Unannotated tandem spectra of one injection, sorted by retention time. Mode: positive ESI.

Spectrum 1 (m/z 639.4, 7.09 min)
[47.5,17%]|[80.4,17%]|[108.4,20%]|[125.7,14%]|
[127.0,19%]|[132.9,26%]|[155.1,13%]|[171.1,14%]|
[172.1,16%]|[177.1,16%]|[244.1,13%]|[259.1,22%]|
[279.1,15%]|[302.9,14%]|[342.9,18%]|[365.2,17%]|
[371.2,18%]|[378.4,15%]|[391.2,13%]|[391.9,14%]|
[414.2,19%]|[417.4,15%]|[420.3,15%]|[446.8,15%]|
[504.6,22%]|[515.3,14%]|[553.3,23%]|[553.4,25%]|
[554.3,17%]|[603.4,14%]|[626.5,14%]|[636.4,27%]|
[636.9,20%]|[637.3,13%]|[639.4,100%]|[639.5,13%]

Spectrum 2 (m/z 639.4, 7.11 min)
[56.6,8%]|[59.6,9%]|[77.1,9%]|[78.4,7%]|
[95.1,9%]|[118.9,7%]|[119.0,9%]|[127.0,10%]|
[134.5,8%]|[155.1,7%]|[159.0,9%]|[171.1,8%]|
[179.1,7%]|[182.0,7%]|[199.1,14%]|[200.1,7%]|
[201.1,8%]|[214.1,8%]|[215.1,10%]|[287.2,12%]|
[302.9,7%]|[327.1,8%]|[332.3,7%]|[334.3,8%]|
[342.9,7%]|[371.2,9%]|[375.2,8%]|[419.2,9%]|
[451.3,7%]|[539.8,7%]|[546.4,8%]|[554.3,7%]|
[555.9,9%]|[637.3,7%]|[639.4,100%]|[639.5,7%]

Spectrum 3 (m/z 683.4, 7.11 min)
[80.0,29%]|[149.1,24%]|[170.1,19%]|[188.1,27%]|
[193.1,27%]|[195.1,15%]|[218.1,27%]|[262.9,14%]|
[276.9,20%]|[277.1,14%]|[307.1,23%]|[358.2,18%]|
[364.0,16%]|[392.9,17%]|[401.2,16%]|[411.2,21%]|
[420.2,18%]|[431.9,14%]|[442.8,14%]|[470.8,15%]|
[471.3,18%]|[510.1,18%]|[563.4,14%]|[597.3,14%]|
[608.7,21%]|[624.9,16%]|[632.2,15%]|[668.5,17%]|
[674.4,17%]|[679.9,28%]|[680.5,16%]|[681.3,15%]|
[681.6,32%]|[683.3,18%]|[683.4,100%]|[683.6,19%]

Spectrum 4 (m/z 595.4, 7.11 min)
[121.0,13%]|[127.0,22%]|[148.0,12%]|[155.1,13%]|
[156.1,13%]|[159.0,14%]|[170.1,18%]|[171.1,13%]|
[184.1,14%]|[199.1,16%]|[212.1,14%]|[215.1,16%]|
[228.9,12%]|[229.1,12%]|[230.1,14%]|[237.2,14%]|
[242.9,12%]|[246.1,14%]|[259.1,14%]|[271.1,15%]|
[277.9,17%]|[283.2,14%]|[284.9,15%]|[330.2,15%]|
[331.2,15%]|[353.2,14%]|[427.3,15%]|[439.4,13%]|
[460.3,14%]|[460.8,13%]|[471.2,12%]|[490.8,12%]|
[509.3,13%]|[509.3,17%]|[565.3,13%]|[595.4,100%]

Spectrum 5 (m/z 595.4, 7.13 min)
[109.1,9%]|[111.0,9%]|[112.1,9%]|[121.1,11%]|
[142.1,12%]|[155.1,12%]|[171.1,9%]|[185.1,12%]|
[191.2,9%]|[199.1,10%]|[207.1,9%]|[214.1,10%]|
[221.2,11%]|[229.1,9%]|[232.1,18%]|[243.1,17%]|
[271.2,9%]|[273.4,9%]|[287.1,9%]|[288.1,11%]|
[303.1,9%]|[311.1,10%]|[331.2,9%]|[347.2,10%]|
[347.3,9%]|[386.8,9%]|[433.2,9%]|[509.3,35%]|
[509.4,10%]|[549.3,10%]|[585.7,9%]|[593.4,11%]|
[593.4,12%]|[595.4,100%]|[595.5,17%]|[595.5,9%]

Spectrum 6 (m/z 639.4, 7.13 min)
[112.6,12%]|[213.0,15%]|[235.1,16%]|[253.2,13%]|
[258.1,15%]|[265.1,11%]|[275.0,14%]|[280.6,18%]|
[281.0,11%]|[311.0,14%]|[329.2,15%]|[333.1,19%]|
[333.2,15%]|[347.9,13%]|[361.1,11%]|[363.5,18%]|
[391.2,11%]|[391.3,13%]|[392.9,14%]|[409.8,15%]|
[414.8,23%]|[416.9,13%]|[419.2,14%]|[443.3,13%]|
[460.8,12%]|[495.8,11%]|[511.2,12%]|[534.8,12%]|
[556.8,11%]|[569.5,15%]|[582.2,11%]|[636.3,12%]|
[636.6,13%]|[637.3,12%]|[639.3,13%]|[639.4,100%]

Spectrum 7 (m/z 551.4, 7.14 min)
[73.7,11%]|[95.0,14%]|[110.1,12%]|[162.5,12%]|
[170.2,10%]|[183.1,14%]|[184.1,10%]|[186.1,11%]|
[199.1,13%]|[213.1,10%]|[215.0,11%]|[215.1,12%]|
[267.1,17%]|[269.1,9%]|[282.9,10%]|[287.1,10%]|
[289.9,9%]|[326.9,9%]|[346.2,11%]|[373.6,10%]|
[374.6,9%]|[380.9,10%]|[401.3,11%]|[403.3,13%]|
[416.8,11%]|[425.2,10%]|[440.8,13%]|[442.8,16%]|
[455.3,11%]|[460.8,8%]|[465.2,20%]|[466.3,9%]|
[515.2,12%]|[549.3,10%]|[551.3,14%]|[551.4,100%]

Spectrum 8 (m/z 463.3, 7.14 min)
[59.1,21%]|[91.2,14%]|[97.2,35%]|[104.7,24%]|
[134.1,21%]|[135.1,18%]|[140.9,29%]|[151.5,12%]|
[193.1,17%]|[207.1,19%]|[228.9,19%]|[231.1,25%]|
[234.1,11%]|[273.0,16%]|[292.0,19%]|[300.2,24%]|
[301.1,20%]|[313.2,30%]|[319.1,24%]|[337.6,8%]|
[347.3,27%]|[377.2,24%]|[382.9,8%]|[384.0,8%]|
[403.3,23%]|[439.3,10%]|[447.3,24%]|[460.3,27%]|
[461.3,23%]|[461.3,16%]|[463.0,7%]|[463.3,100%]|
[463.4,10%]|[463.5,5%]

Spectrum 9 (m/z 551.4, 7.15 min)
[88.8,6%]|[111.0,7%]|[112.0,7%]|[118.0,7%]|
[120.0,7%]|[123.0,7%]|[123.3,8%]|[125.0,8%]|
[127.0,7%]|[140.1,8%]|[149.1,6%]|[156.1,8%]|
[169.1,6%]|[171.1,9%]|[186.1,6%]|[199.1,13%]|
[201.1,7%]|[213.1,9%]|[265.1,7%]|[281.1,6%]|
[298.9,7%]|[303.1,7%]|[308.8,7%]|[331.2,7%]|
[417.8,7%]|[425.2,6%]|[426.2,10%]|[439.2,9%]|
[439.8,7%]|[465.2,10%]|[466.2,11%]|[519.8,8%]|
[531.2,7%]|[546.9,8%]|[551.4,100%]|[551.4,9%]

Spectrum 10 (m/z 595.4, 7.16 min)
[156.1,22%]|[171.1,18%]|[177.1,31%]|[188.1,30%]|
[188.9,25%]|[199.1,46%]|[200.1,20%]|[208.0,31%]|
[213.2,27%]|[224.9,19%]|[226.0,18%]|[235.1,23%]|
[239.6,24%]|[240.9,19%]|[244.1,25%]|[259.1,24%]|
[261.2,32%]|[262.9,19%]|[288.9,21%]|[314.2,24%]|
[442.9,22%]|[469.2,18%]|[480.8,22%]|[505.4,21%]|
[509.2,20%]|[509.3,19%]|[510.3,19%]|[535.9,21%]|
[549.3,20%]|[578.5,21%]|[593.3,28%]|[593.4,28%]|
[595.1,24%]|[595.3,22%]|[595.4,100%]|[595.5,24%]

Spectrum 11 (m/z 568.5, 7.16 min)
[95.1,15%]|[102.1,23%]|[121.0,17%]|[123.1,31%]|
[128.1,17%]|[130.6,15%]|[133.1,22%]|[146.3,19%]|
[159.0,18%]|[226.4,14%]|[227.0,18%]|[297.3,17%]|
[311.3,100%]|[312.4,23%]|[313.3,21%]|[317.2,14%]|
[322.9,14%]|[328.3,16%]|[368.4,52%]|[368.4,15%]|
[369.4,36%]|[371.2,14%]|[393.0,17%]|[394.4,20%]|
[400.8,14%]|[439.8,15%]|[457.2,15%]|[458.8,18%]|
[470.7,17%]|[479.2,14%]|[536.3,17%]|[565.3,28%]|
[566.3,14%]|[568.3,19%]|[568.5,17%]|[568.5,14%]

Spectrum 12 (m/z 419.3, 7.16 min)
[51.5,18%]|[87.1,16%]|[147.0,18%]|[151.6,19%]|
[153.8,13%]|[219.1,14%]|[221.8,13%]|[235.1,14%]|
[240.9,18%]|[256.0,11%]|[279.3,23%]|[281.1,9%]|
[287.2,12%]|[293.2,19%]|[310.1,10%]|[319.2,14%]|
[328.9,7%]|[359.2,5%]|[400.2,20%]|[417.3,18%]|
[419.3,100%]|[419.4,10%]

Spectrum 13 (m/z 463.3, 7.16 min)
[62.0,24%]|[127.0,14%]|[131.1,17%]|[137.1,16%]|
[141.1,15%]|[171.1,21%]|[183.1,24%]|[186.1,38%]|
[197.0,15%]|[203.0,17%]|[247.1,15%]|[277.2,16%]|
[278.2,17%]|[279.1,20%]|[281.1,17%]|[299.6,17%]|
[300.0,20%]|[300.9,9%]|[308.9,11%]|[319.8,15%]|
[322.4,14%]|[335.2,15%]|[337.2,14%]|[338.2,16%]|
[341.3,21%]|[347.2,18%]|[356.9,10%]|[377.2,21%]|
[383.2,20%]|[385.2,16%]|[403.3,17%]|[405.3,14%]|
[442.2,14%]|[447.3,14%]|[461.3,14%]|[463.3,100%]

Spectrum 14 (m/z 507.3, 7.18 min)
[71.8,8%]|[78.6,7%]|[92.1,6%]|[127.0,8%]|
[133.1,8%]|[139.1,8%]|[141.0,6%]|[150.8,6%]|
[155.1,13%]|[171.1,7%]|[188.7,7%]|[194.1,6%]|
[202.8,6%]|[206.9,6%]|[215.1,12%]|[233.2,6%]|
[240.9,6%]|[243.1,20%]|[260.1,7%]|[265.1,8%]|
[273.1,6%]|[287.1,6%]|[289.1,7%]|[300.9,7%]|
[379.2,6%]|[381.2,13%]|[421.2,11%]|[423.2,6%]|
[447.2,7%]|[449.3,6%]|[472.8,8%]|[502.5,6%]|
[505.3,26%]|[507.0,8%]|[507.3,100%]|[507.4,6%]

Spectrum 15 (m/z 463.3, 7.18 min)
[88.8,5%]|[111.0,6%]|[125.4,8%]|[155.1,7%]|
[171.1,6%]|[188.1,7%]|[199.1,8%]|[215.1,8%]|
[222.9,5%]|[225.8,7%]|[231.5,5%]|[233.1,5%]|
[236.1,7%]|[242.7,7%]|[268.5,7%]|[288.0,9%]|
[292.9,4%]|[335.2,5%]|[337.2,6%]|[342.2,4%]|
[342.7,5%]|[343.5,8%]|[368.2,5%]|[373.4,5%]|
[377.2,8%]|[389.3,6%]|[392.9,5%]|[395.2,7%]|
[400.1,7%]|[406.7,8%]|[406.8,7%]|[415.3,4%]|
[437.2,5%]|[454.1,5%]|[463.3,100%]|[463.5,6%]

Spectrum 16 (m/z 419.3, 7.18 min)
[73.9,10%]|[86.0,15%]|[127.0,12%]|[141.1,14%]|
[155.1,18%]|[165.1,11%]|[166.1,11%]|[169.1,11%]|
[174.9,15%]|[177.0,9%]|[184.9,15%]|[205.8,9%]|
[208.7,15%]|[221.5,19%]|[225.1,13%]|[237.9,13%]|
[240.9,13%]|[242.0,13%]|[281.8,17%]|[291.2,13%]|
[293.1,10%]|[294.2,14%]|[295.3,12%]|[305.1,6%]|
[321.0,13%]|[332.2,20%]|[333.0,15%]|[334.2,10%]|
[368.2,7%]|[397.2,15%]|[417.3,12%]|[417.4,13%]|
[418.9,10%]|[419.2,8%]|[419.3,100%]|[419.4,10%]

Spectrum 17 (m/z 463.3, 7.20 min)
[100.7,8%]|[108.4,6%]|[111.0,10%]|[111.1,6%]|
[112.1,6%]|[113.5,5%]|[125.1,7%]|[141.1,6%]|
[142.1,6%]|[155.6,5%]|[156.1,5%]|[156.1,6%]|
[157.1,6%]|[170.1,6%]|[171.1,6%]|[178.1,6%]|
[189.1,6%]|[199.1,6%]|[215.2,6%]|[216.1,5%]|
[218.1,5%]|[235.1,6%]|[262.9,5%]|[273.0,5%]|
[304.6,6%]|[310.5,5%]|[334.8,6%]|[337.2,10%]|
[363.3,6%]|[377.2,5%]|[378.2,8%]|[378.2,6%]|
[379.4,6%]|[437.2,5%]|[445.8,6%]|[463.3,100%]

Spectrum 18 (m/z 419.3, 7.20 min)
[55.5,7%]|[64.4,6%]|[86.4,7%]|[112.0,5%]|
[113.0,6%]|[114.9,7%]|[116.0,9%]|[127.0,8%]|
[140.8,6%]|[141.1,6%]|[142.1,10%]|[155.1,8%]|
[170.1,6%]|[171.1,7%]|[178.3,5%]|[195.1,7%]|
[199.6,5%]|[200.1,5%]|[214.1,5%]|[217.5,6%]|
[219.1,8%]|[236.9,6%]|[239.3,5%]|[244.0,6%]|
[292.1,5%]|[292.1,5%]|[293.1,15%]|[323.2,6%]|
[335.2,9%]|[338.9,6%]|[341.7,7%]|[348.2,9%]|
[372.9,6%]|[374.3,7%]|[419.0,6%]|[419.3,100%]

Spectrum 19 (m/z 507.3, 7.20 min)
[111.0,8%]|[127.0,7%]|[138.1,10%]|[142.1,9%]|
[157.1,9%]|[171.1,7%]|[186.9,12%]|[214.8,8%]|
[215.1,8%]|[222.9,10%]|[226.9,8%]|[248.1,10%]|
[259.1,10%]|[276.2,7%]|[277.2,7%]|[278.6,14%]|
[308.9,8%]|[309.2,8%]|[319.2,8%]|[328.4,9%]|
[351.2,10%]|[359.2,7%]|[371.2,19%]|[373.2,9%]|
[375.2,10%]|[381.2,7%]|[383.2,10%]|[384.0,7%]|
[397.2,8%]|[414.8,7%]|[423.2,7%]|[450.2,7%]|
[505.3,9%]|[505.4,8%]|[507.3,8%]|[507.3,100%]

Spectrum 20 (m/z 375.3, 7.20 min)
[71.2,23%]|[89.9,11%]|[127.0,30%]|[128.0,44%]|
[151.1,37%]|[164.1,41%]|[187.1,24%]|[249.1,24%]|
[265.6,40%]|[287.1,31%]|[301.2,14%]|[312.3,21%]|
[317.2,40%]|[321.1,31%]|[375.2,18%]|[375.3,100%]|
[375.3,15%]

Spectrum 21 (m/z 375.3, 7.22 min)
[127.0,12%]|[134.3,3%]|[154.4,5%]|[173.1,11%]|
[180.0,11%]|[192.4,13%]|[197.1,10%]|[208.1,8%]|
[241.9,4%]|[247.1,9%]|[248.1,11%]|[249.1,11%]|
[251.1,11%]|[263.1,13%]|[290.1,7%]|[290.3,4%]|
[306.5,11%]|[317.2,13%]|[342.2,11%]|[350.2,9%]|
[375.2,9%]|[375.2,15%]|[375.3,100%]|[375.4,7%]

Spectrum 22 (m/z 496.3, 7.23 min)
[113.9,17%]|[123.0,23%]|[135.1,15%]|[143.0,19%]|
[149.1,21%]|[159.0,21%]|[184.1,18%]|[190.2,9%]|
[191.7,14%]|[191.8,6%]|[220.9,10%]|[224.9,18%]|
[226.9,14%]|[250.1,11%]|[261.2,13%]|[288.9,19%]|
[297.8,21%]|[311.3,18%]|[327.1,13%]|[350.2,17%]|
[351.2,20%]|[352.9,16%]|[356.9,12%]|[386.8,17%]|
[392.9,16%]|[393.2,11%]|[398.3,16%]|[416.8,11%]|
[431.2,11%]|[447.3,13%]|[473.3,20%]|[478.3,12%]|
[484.6,11%]|[493.3,10%]|[494.5,6%]|[496.3,100%]

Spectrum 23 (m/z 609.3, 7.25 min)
[109.1,14%]|[133.0,14%]|[155.1,15%]|[175.1,10%]|
[177.4,13%]|[184.1,16%]|[195.1,13%]|[214.2,12%]|
[218.9,13%]|[222.9,12%]|[277.1,16%]|[283.3,14%]|
[294.2,17%]|[303.2,13%]|[305.1,12%]|[320.2,13%]|
[327.1,11%]|[361.2,19%]|[371.2,21%]|[373.2,17%]|
[389.2,11%]|[397.3,11%]|[408.6,19%]|[432.3,13%]|
[470.4,15%]|[475.0,12%]|[487.3,15%]|[507.3,14%]|
[509.2,12%]|[537.3,14%]|[592.4,22%]|[607.4,16%]|
[607.4,12%]|[609.1,12%]|[609.1,14%]|[609.3,100%]

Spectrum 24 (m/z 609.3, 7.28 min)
[121.1,27%]|[163.1,25%]|[199.1,40%]|[226.9,22%]|
[243.1,31%]|[262.1,23%]|[279.1,26%]|[301.1,19%]|
[305.2,23%]|[319.2,29%]|[335.2,34%]|[336.2,25%]|
[338.1,18%]|[338.9,30%]|[345.2,26%]|[379.9,26%]|
[402.8,28%]|[471.3,34%]|[472.3,29%]|[474.7,19%]|
[478.3,11%]|[500.0,24%]|[506.3,17%]|[514.4,22%]|
[524.3,26%]|[533.4,30%]|[537.3,23%]|[550.4,26%]|
[565.4,33%]|[589.3,19%]|[607.3,12%]|[607.3,16%]|
[609.3,100%]|[609.4,20%]|[609.5,12%]|[609.5,12%]

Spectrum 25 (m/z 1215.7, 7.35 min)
[135.0,23%]|[226.9,27%]|[271.0,33%]|[303.2,27%]|
[317.2,29%]|[334.0,25%]|[473.3,22%]|[493.3,27%]|
[548.8,17%]|[585.4,19%]|[664.8,26%]|[685.5,37%]|
[692.8,13%]|[701.2,14%]|[714.1,23%]|[721.9,29%]|
[808.0,27%]|[813.0,29%]|[826.4,11%]|[848.7,16%]|
[925.7,30%]|[931.2,29%]|[944.0,25%]|[968.6,23%]|
[987.2,25%]|[1006.6,13%]|[1019.0,21%]|[1023.8,17%]|
[1053.2,48%]|[1053.3,15%]|[1064.3,24%]|[1101.1,37%]|
[1176.6,32%]|[1213.9,14%]|[1215.7,100%]|[1215.7,40%]

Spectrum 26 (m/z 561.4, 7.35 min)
[133.1,29%]|[176.0,21%]|[180.1,19%]|[183.5,20%]|
[193.1,25%]|[197.1,20%]|[240.9,52%]|[245.3,46%]|
[258.1,16%]|[263.2,30%]|[288.9,23%]|[299.1,32%]|
[306.2,26%]|[322.9,22%]|[326.6,29%]|[327.8,19%]|
[346.9,36%]|[347.2,19%]|[357.2,36%]|[359.1,28%]|
[360.2,24%]|[361.3,19%]|[372.9,20%]|[395.3,21%]|
[423.3,22%]|[436.3,27%]|[468.2,27%]|[536.8,16%]|
[544.8,16%]|[549.3,19%]|[559.3,24%]|[559.4,23%]|
[561.2,15%]|[561.3,20%]|[561.4,100%]|[561.5,20%]

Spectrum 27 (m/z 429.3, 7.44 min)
[76.3,12%]|[95.8,22%]|[145.2,20%]|[159.0,14%]|
[167.1,18%]|[200.9,13%]|[227.0,15%]|[233.1,17%]|
[268.8,9%]|[287.8,16%]|[309.1,9%]|[312.4,6%]|
[412.7,2%]|[427.2,11%]|[427.3,14%]|[429.3,100%]

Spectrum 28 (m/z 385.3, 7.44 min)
[139.1,18%]|[163.9,18%]|[210.5,12%]|[220.9,13%]|
[297.1,13%]|[335.2,11%]|[368.3,19%]|[371.2,11%]|
[383.2,14%]|[385.2,16%]|[385.3,100%]

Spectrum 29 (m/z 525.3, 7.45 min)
[109.1,34%]|[123.1,28%]|[127.1,50%]|[135.0,43%]|
[143.0,40%]|[184.9,18%]|[197.1,39%]|[219.5,14%]|
[225.1,33%]|[235.1,16%]|[237.1,29%]|[259.1,20%]|
[278.2,34%]|[289.1,30%]|[296.1,37%]|[296.9,25%]|
[310.9,37%]|[325.2,42%]|[337.2,39%]|[372.2,28%]|
[393.3,44%]|[395.8,31%]|[398.8,28%]|[418.9,32%]|
[452.8,30%]|[461.3,20%]|[462.2,23%]|[462.8,18%]|
[507.3,31%]|[518.0,27%]|[523.1,23%]|[525.0,46%]|
[525.3,100%]|[525.7,30%]

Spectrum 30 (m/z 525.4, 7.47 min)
[181.1,28%]|[182.1,22%]|[202.9,15%]|[235.1,10%]|
[240.9,21%]|[242.1,20%]|[254.0,25%]|[265.4,22%]|
[278.9,16%]|[279.2,26%]|[280.2,22%]|[300.9,28%]|
[307.2,20%]|[340.6,17%]|[345.2,6%]|[361.2,26%]|
[381.3,19%]|[394.8,20%]|[419.2,5%]|[461.5,10%]|
[523.3,10%]|[525.4,100%]

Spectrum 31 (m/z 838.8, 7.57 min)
[103.0,22%]|[117.3,24%]|[135.0,16%]|[159.0,26%]|
[162.0,19%]|[216.9,23%]|[227.0,100%]|[227.0,26%]|
[232.8,25%]|[249.1,18%]|[257.1,23%]|[287.2,16%]|
[290.9,27%]|[294.9,31%]|[303.9,21%]|[362.9,26%]|
[366.8,20%]|[395.2,16%]|[399.3,17%]|[415.2,22%]|
[429.4,16%]|[430.9,36%]|[442.3,17%]|[447.3,18%]|
[509.3,22%]|[529.5,20%]|[561.3,22%]|[569.5,21%]|
[586.8,21%]|[596.8,17%]|[599.1,16%]|[712.5,17%]|
[727.0,17%]|[824.7,21%]|[838.5,18%]|[838.6,22%]

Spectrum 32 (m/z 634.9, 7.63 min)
[53.2,24%]|[107.1,19%]|[108.0,17%]|[118.0,20%]|
[150.0,23%]|[158.1,24%]|[159.0,62%]|[181.1,33%]|
[206.9,19%]|[227.0,100%]|[228.0,29%]|[244.9,18%]|
[280.2,25%]|[280.9,24%]|[294.9,16%]|[349.2,22%]|
[356.9,20%]|[362.9,27%]|[362.9,25%]|[375.2,16%]|
[399.2,20%]|[405.2,20%]|[431.3,18%]|[434.8,20%]|
[437.2,20%]|[489.4,21%]|[498.3,18%]|[559.3,17%]|
[585.5,24%]|[593.1,19%]|[598.4,23%]|[599.9,18%]|
[631.5,20%]|[632.5,17%]|[634.5,18%]|[634.9,20%]

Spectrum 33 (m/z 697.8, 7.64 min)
[62.8,24%]|[116.0,20%]|[143.5,31%]|[149.1,24%]|
[159.0,34%]|[175.0,30%]|[218.9,37%]|[220.9,19%]|
[224.9,21%]|[227.0,100%]|[251.1,31%]|[263.1,34%]|
[277.1,29%]|[279.2,23%]|[288.9,19%]|[288.9,25%]|
[293.1,21%]|[294.9,25%]|[311.3,27%]|[311.3,31%]|
[335.2,29%]|[350.9,23%]|[352.9,20%]|[357.1,27%]|
[420.8,19%]|[421.2,23%]|[438.8,25%]|[443.3,24%]|
[496.9,31%]|[516.9,22%]|[586.8,24%]|[608.9,21%]|
[612.8,28%]|[627.3,20%]|[628.8,28%]|[695.4,25%]

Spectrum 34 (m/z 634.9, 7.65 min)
[159.0,82%]|[207.2,44%]|[220.1,35%]|[226.9,100%]|
[227.9,25%]|[235.1,25%]|[247.1,41%]|[277.1,42%]|
[294.9,47%]|[296.2,53%]|[301.2,35%]|[305.2,17%]|
[342.8,20%]|[362.9,24%]|[387.2,34%]|[387.2,26%]|
[446.8,27%]|[460.8,27%]|[507.3,34%]|[517.3,26%]|
[517.5,22%]|[519.5,30%]|[536.8,30%]|[545.3,33%]|
[553.5,28%]|[563.4,31%]|[566.3,46%]|[598.9,38%]|
[601.0,27%]|[606.5,24%]|[608.4,23%]|[631.1,54%]|
[631.6,31%]|[633.3,44%]|[633.4,36%]|[634.6,23%]

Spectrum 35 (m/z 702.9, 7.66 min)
[159.0,32%]|[163.2,21%]|[190.1,12%]|[222.2,16%]|
[227.0,100%]|[228.0,15%]|[270.2,21%]|[277.1,13%]|
[277.2,14%]|[294.9,11%]|[319.2,15%]|[322.9,16%]|
[325.2,12%]|[329.2,14%]|[357.8,11%]|[362.9,21%]|
[362.9,24%]|[362.9,12%]|[372.2,15%]|[408.0,11%]|
[445.4,14%]|[448.3,11%]|[452.8,11%]|[503.3,12%]|
[505.3,11%]|[557.4,19%]|[564.7,11%]|[621.4,21%]|
[636.4,12%]|[639.5,14%]|[640.4,14%]|[667.6,12%]|
[688.5,16%]|[699.4,14%]|[699.5,24%]|[700.4,15%]

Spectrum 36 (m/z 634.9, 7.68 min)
[45.9,27%]|[78.2,20%]|[87.6,27%]|[115.0,27%]|
[159.0,33%]|[179.1,19%]|[185.0,27%]|[197.1,38%]|
[219.7,18%]|[226.7,16%]|[226.9,100%]|[239.1,20%]|
[264.2,26%]|[273.2,23%]|[273.2,22%]|[291.2,16%]|
[305.2,29%]|[333.3,15%]|[355.3,26%]|[366.1,19%]|
[376.2,15%]|[391.9,15%]|[392.3,20%]|[429.3,20%]|
[447.3,14%]|[463.4,20%]|[504.4,20%]|[531.8,22%]|
[551.3,14%]|[570.4,22%]|[587.5,15%]|[598.4,24%]|
[598.9,18%]|[618.4,17%]|[631.9,32%]|[632.6,17%]

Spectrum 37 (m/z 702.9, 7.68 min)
[88.6,40%]|[91.0,27%]|[124.1,22%]|[159.0,78%]|
[162.9,26%]|[197.1,33%]|[226.9,100%]|[228.0,30%]|
[251.1,27%]|[251.2,23%]|[279.1,26%]|[290.1,21%]|
[307.1,24%]|[329.9,22%]|[362.9,23%]|[371.2,26%]|
[376.3,27%]|[397.2,23%]|[408.1,31%]|[432.3,23%]|
[433.2,29%]|[438.2,23%]|[444.3,21%]|[451.2,25%]|
[460.4,23%]|[466.8,26%]|[500.2,33%]|[502.3,26%]|
[563.5,29%]|[603.4,28%]|[615.4,27%]|[641.4,23%]|
[672.9,45%]|[679.4,45%]|[700.0,43%]|[700.4,22%]

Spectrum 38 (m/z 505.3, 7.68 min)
[59.8,11%]|[95.9,8%]|[123.0,18%]|[140.0,10%]|
[224.9,17%]|[226.9,23%]|[235.1,5%]|[239.1,13%]|
[240.9,18%]|[252.9,15%]|[289.1,11%]|[297.1,15%]|
[331.2,18%]|[358.8,18%]|[364.8,18%]|[367.2,16%]|
[368.2,21%]|[371.1,12%]|[371.6,6%]|[372.2,12%]|
[402.3,16%]|[419.2,12%]|[422.2,16%]|[433.2,21%]|
[442.8,14%]|[460.7,11%]|[474.1,17%]|[495.3,14%]|
[503.3,18%]|[503.3,18%]|[503.4,12%]|[505.3,16%]|
[505.3,100%]

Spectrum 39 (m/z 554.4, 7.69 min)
[140.9,31%]|[148.8,33%]|[159.0,21%]|[204.1,17%]|
[207.0,30%]|[208.1,14%]|[214.9,22%]|[216.9,22%]|
[225.2,18%]|[230.9,23%]|[263.1,17%]|[263.3,11%]|
[263.4,16%]|[280.9,18%]|[287.2,29%]|[293.1,11%]|
[337.2,17%]|[349.1,15%]|[376.9,21%]|[387.2,28%]|
[388.2,15%]|[413.3,20%]|[415.3,23%]|[424.8,15%]|
[454.0,12%]|[483.2,25%]|[551.4,23%]|[551.6,12%]|
[552.4,25%]|[552.6,27%]|[554.4,100%]

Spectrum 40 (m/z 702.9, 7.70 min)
[98.3,20%]|[150.3,27%]|[159.0,52%]|[177.0,19%]|
[224.4,18%]|[227.0,100%]|[271.9,18%]|[277.9,18%]|
[285.2,20%]|[294.9,20%]|[323.2,25%]|[330.8,25%]|
[359.1,22%]|[359.2,17%]|[362.9,22%]|[365.2,23%]|
[379.2,20%]|[403.3,18%]|[438.8,31%]|[459.5,19%]|
[467.2,17%]|[557.5,20%]|[561.4,18%]|[571.5,17%]|
[574.5,20%]|[579.3,19%]|[597.6,20%]|[601.5,18%]|
[613.5,17%]|[645.4,21%]|[645.5,23%]|[671.9,17%]|
[700.0,19%]|[701.0,23%]|[701.1,26%]|[702.8,18%]

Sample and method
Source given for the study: Actinomyces
Acquired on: maXis
Study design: Fractions of extracts from 39 marine-derived actinomycete bacterial strains were analysed by LC-MS for natural product discovery. Solvent blanks are interspersed between samples. No experimental comparison is designed.
Study: ICBG Stuffs Upload
